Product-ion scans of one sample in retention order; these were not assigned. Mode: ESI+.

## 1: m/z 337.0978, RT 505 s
HIGH, over 20%: 90.977 152.102 158.967 169.027 184.887 200.855 213.122 240.230 256.249 271.065 290.889 308.895 322.380 324.312 326.931.

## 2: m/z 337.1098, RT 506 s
HIGH, over 20%: 337.105. MID, 5 to 20%: 80.949 111.119 138.907 164.882 249.822. LOW, up to 5%: 97.065 126.030 180.911 255.253 267.048 270.860 270.987 298.276 308.901 322.317.

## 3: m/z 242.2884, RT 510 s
HIGH, over 20%: 242.286. MID, 5 to 20%: 99.119 184.893. LOW, up to 5%: 85.094 175.998 200.109 210.882 233.903.

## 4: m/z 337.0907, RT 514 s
HIGH, over 20%: 105.057 156.141 183.084 190.903 242.849 248.850 294.142 303.307 316.170 321.323 335.195.

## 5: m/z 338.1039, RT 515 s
HIGH, over 20%: 113.099 277.872 321.311 338.107. MID, 5 to 20%: 151.153 203.056 280.117 336.219.

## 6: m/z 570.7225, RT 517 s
HIGH, over 20%: 552.532 570.721. MID, 5 to 20%: 81.068 118.967 149.135 155.068 182.094 184.891 200.961 232.115 233.909 248.164 270.929 273.987 288.289 300.294 302.201 311.311 312.301 396.395 428.324 464.204 504.740 528.960 529.000 539.387 554.545 568.419.

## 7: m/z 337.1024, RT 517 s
HIGH, over 20%: 337.105. LOW, up to 5%: 89.056 128.107 176.986 218.869 256.265 273.138 276.987 292.184 335.135 335.242.

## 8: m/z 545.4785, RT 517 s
HIGH, over 20%: 82.945 90.980 185.022 185.887 188.913 191.181 191.898 198.863 202.863 226.879 233.159 238.909 242.116 242.848 245.207 252.876 297.337 326.881 362.835 379.166 380.853 412.383 424.738 432.894 435.069 461.558 500.705 543.311.

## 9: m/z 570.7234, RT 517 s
HIGH, over 20%: 570.719. MID, 5 to 20%: 552.534 568.359 568.526 568.574. LOW, up to 5%: 89.061 158.966 175.137 221.261 222.965 247.834 250.083 266.206 267.242 283.271 287.937 300.297 322.208 380.747 402.738 429.774 453.839 506.296 512.161 524.972 552.448 564.074 568.638.

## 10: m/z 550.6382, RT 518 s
HIGH, over 20%: 129.093 282.323 298.348 346.789 548.474. MID, 5 to 20%: 80.947 85.103 90.973 156.000 157.167 158.954 163.113 181.165 184.897 208.905 223.151 267.260 295.289 308.081 348.788 352.792 354.907 384.743 387.289 411.208 444.005 459.228 534.562.

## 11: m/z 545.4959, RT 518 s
HIGH, over 20%: 545.489. MID, 5 to 20%: 152.967 284.810 442.983. LOW, up to 5%: 80.947 145.102 175.136 182.898 184.889 226.871 226.949 231.063 259.201 267.064 292.238 294.868 302.866 325.847 343.183 346.808 370.141 388.001 431.265 435.220 482.690 505.421 514.335 543.448.

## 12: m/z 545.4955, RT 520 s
HIGH, over 20%: 545.493. MID, 5 to 20%: 208.008 298.348 344.773 392.981 402.043 411.983 525.513 538.283. LOW, up to 5%: 95.046 95.085 117.090 141.978 170.031 199.144 200.018 206.880 299.255 307.153 430.839 443.253 450.774 460.954 486.953 507.499 522.993 525.416 543.358.

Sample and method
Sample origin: Homo sapiens
Acquired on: impact
Extract: ethanol-water (9:1)
Method: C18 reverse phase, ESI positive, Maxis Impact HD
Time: day 24
Material: feces
Clinical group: healthy
Dataset: Malawi Legume Study
Repository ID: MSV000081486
